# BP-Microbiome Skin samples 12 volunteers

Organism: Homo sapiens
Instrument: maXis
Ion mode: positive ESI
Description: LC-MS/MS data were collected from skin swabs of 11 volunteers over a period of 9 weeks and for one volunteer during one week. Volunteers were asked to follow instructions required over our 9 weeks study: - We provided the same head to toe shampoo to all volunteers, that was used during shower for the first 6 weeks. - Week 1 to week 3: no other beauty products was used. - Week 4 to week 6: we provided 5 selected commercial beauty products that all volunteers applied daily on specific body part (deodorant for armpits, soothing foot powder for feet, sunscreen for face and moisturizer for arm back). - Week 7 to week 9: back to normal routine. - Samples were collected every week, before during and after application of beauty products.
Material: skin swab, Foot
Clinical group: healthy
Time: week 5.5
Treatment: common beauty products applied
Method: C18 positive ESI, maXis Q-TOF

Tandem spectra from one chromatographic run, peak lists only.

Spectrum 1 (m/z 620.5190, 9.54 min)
abundant, over 50%: [145.0997	173.1492	190.9062	214.1500	231.1952	269.7137	395.3652	453.9264	486.7959	538.8516]

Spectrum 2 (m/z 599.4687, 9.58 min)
abundant, over 50%: [411.3602]
less abundant, 10 to 50%: [412.3668	447.3056]
low abundance, up to 10%: [150.1355	263.2369	297.3279	320.8661	362.9228	413.3637	568.3115]

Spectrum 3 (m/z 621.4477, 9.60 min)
abundant, over 50%: [621.4465]
less abundant, 10 to 50%: [115.1108	159.1375	173.1538	212.1785	366.2816]
low abundance, up to 10%: [117.0889	318.2891	331.2394	377.9505]

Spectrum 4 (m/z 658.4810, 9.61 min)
abundant, over 50%: [656.4987]
less abundant, 10 to 50%: [102.1012	173.1506	174.1592	233.1716	298.7276	299.2396	320.8691	349.8999	623.4119]

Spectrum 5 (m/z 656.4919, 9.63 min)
abundant, over 50%: [156.1822	233.1780	291.2166	311.2215	362.9148	491.7821]
less abundant, 10 to 50%: [101.0714	173.1611	185.1302	205.1097]

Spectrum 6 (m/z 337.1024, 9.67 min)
abundant, over 50%: [337.1009]
less abundant, 10 to 50%: [140.0674	142.9785	151.1013	226.9453	270.8739	323.8637]
low abundance, up to 10%: [138.9075]

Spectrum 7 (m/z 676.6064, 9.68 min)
abundant, over 50%: [283.2638]
less abundant, 10 to 50%: [231.2026	251.2048	255.2285	269.2466	284.2632	331.1777	342.8703	366.2968	676.6157]

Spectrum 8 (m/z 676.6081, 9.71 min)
abundant, over 50%: [283.2625]
less abundant, 10 to 50%: [115.1290	147.1084	153.0898	157.1178	255.2271	269.2471	284.2634	455.8172	674.3815]

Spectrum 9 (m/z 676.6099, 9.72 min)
abundant, over 50%: [255.2310	283.2626]
less abundant, 10 to 50%: [82.9516	182.8976	216.9284	338.8593	383.1297	391.8820	505.3414	676.6063]

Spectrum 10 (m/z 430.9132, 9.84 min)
abundant, over 50%: [158.9650	226.9515]
less abundant, 10 to 50%: [90.9803	120.9144	181.9471	227.9530	296.8619	344.7877	362.9266	428.2320]

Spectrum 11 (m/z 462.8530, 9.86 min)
abundant, over 50%: [226.9501]
less abundant, 10 to 50%: [86.1060	90.9746	127.1551	158.9631	226.8348	277.0634	289.1646	315.1444	439.8571]

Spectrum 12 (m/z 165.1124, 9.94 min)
abundant, over 50%: [124.0840	129.9818]
less abundant, 10 to 50%: [107.0636	119.9720	122.0934	130.9331	148.0868]

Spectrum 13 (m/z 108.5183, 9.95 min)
abundant, over 50%: [98.0138]
less abundant, 10 to 50%: [83.9885	88.0052	89.9504	90.0535	90.9480	91.9639	97.0090	100.9595	106.0189]

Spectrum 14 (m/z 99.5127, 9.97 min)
abundant, over 50%: [79.0182	88.0228	97.0103	97.0283]
less abundant, 10 to 50%: [87.0025	89.0019	96.0096	98.0089]
low abundance, up to 10%: [83.9957	97.9913]

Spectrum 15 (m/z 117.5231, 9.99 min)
abundant, over 50%: [99.9492	114.9561	115.9707]
less abundant, 10 to 50%: [98.9599	114.0244	115.9408]

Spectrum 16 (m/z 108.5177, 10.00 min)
abundant, over 50%: [87.0043	90.9483	96.0099]
less abundant, 10 to 50%: [86.0061	95.0113	98.0153	99.0151]
low abundance, up to 10%: [88.0032	100.0166	105.0155]

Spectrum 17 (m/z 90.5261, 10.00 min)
abundant, over 50%: [79.0194	87.0044	88.0240]
less abundant, 10 to 50%: [79.0689	80.8823	80.9144	81.0253	88.0797]
low abundance, up to 10%: [89.0093]

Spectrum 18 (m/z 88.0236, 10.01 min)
abundant, over 50%: [85.2868	86.0043	88.0229]
